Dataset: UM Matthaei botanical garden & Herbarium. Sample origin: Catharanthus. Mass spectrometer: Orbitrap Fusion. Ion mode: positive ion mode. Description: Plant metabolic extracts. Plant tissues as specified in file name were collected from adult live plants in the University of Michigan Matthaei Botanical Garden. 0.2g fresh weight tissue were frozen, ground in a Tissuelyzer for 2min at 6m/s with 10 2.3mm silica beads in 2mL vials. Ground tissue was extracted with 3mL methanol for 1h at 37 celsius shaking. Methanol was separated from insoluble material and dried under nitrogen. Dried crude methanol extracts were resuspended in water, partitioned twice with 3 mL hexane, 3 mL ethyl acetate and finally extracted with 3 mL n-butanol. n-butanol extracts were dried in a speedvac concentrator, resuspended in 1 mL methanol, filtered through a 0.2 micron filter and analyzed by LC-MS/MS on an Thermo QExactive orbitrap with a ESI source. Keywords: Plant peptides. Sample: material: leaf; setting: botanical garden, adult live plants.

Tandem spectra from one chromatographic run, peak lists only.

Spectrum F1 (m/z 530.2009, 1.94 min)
114.055 25
194.081 28
236.102 31
246.113 28
254.113 44
264.124 81
280.092 66
298.103 482
306.146 27
308.114 34
324.155 50
350.135 59
368.145 504
530.198 999

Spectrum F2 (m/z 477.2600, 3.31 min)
130.113 46
281.200 58
297.196 129
411.372 56
449.435 68
459.249 146
477.260 999

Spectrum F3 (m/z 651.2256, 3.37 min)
188.071 86
261.055 368
279.065 225
316.061 109
327.205 44
382.149 42
402.113 101
430.108 215
447.134 999
448.116 63

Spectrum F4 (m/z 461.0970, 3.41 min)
219.017 47
237.028 62
253.038 64
271.048 135
289.061 94
295.049 196
299.140 41
313.059 999
327.039 68
331.070 310
355.070 56
397.080 142
433.100 48
461.097 100

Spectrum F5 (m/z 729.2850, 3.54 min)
323.177 41
365.105 999
387.167 338
647.278 52
729.284 199

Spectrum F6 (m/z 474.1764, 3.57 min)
107.125 32
112.867 32
163.068 27
228.978 39
234.091 36
262.086 75
280.097 86
294.112 36
312.122 363
312.178 87
342.880 33
459.259 32
474.175 999

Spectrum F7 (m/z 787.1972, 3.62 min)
85.029 51
237.029 51
269.034 50
293.035 93
299.044 87
311.044 999
329.055 298
353.054 218
371.065 64
413.075 445
413.204 49
431.086 265
787.187 191

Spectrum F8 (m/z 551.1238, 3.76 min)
163.039 999
209.154 50
371.196 81
374.075 108
411.059 102
429.071 84
533.249 231

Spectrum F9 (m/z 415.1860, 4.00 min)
93.070 32
121.065 68
182.081 142
190.086 414
196.097 37
217.097 200
295.085 69
355.161 30
371.158 167
383.174 65
397.175 671
415.190 999

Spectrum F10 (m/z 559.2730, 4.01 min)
85.029 83
145.050 89
151.039 93
229.098 70
291.114 125
309.087 532
327.099 191
353.151 164
379.127 469
397.139 999
411.742 58
453.527 62
497.179 65
559.280 643

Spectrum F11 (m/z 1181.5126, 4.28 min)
144.081 43
308.129 67
320.127 72
326.139 110
338.138 117
355.165 63
500.191 894
517.218 999

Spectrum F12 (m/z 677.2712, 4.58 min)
122.097 105
170.060 40
230.081 195
351.170 999
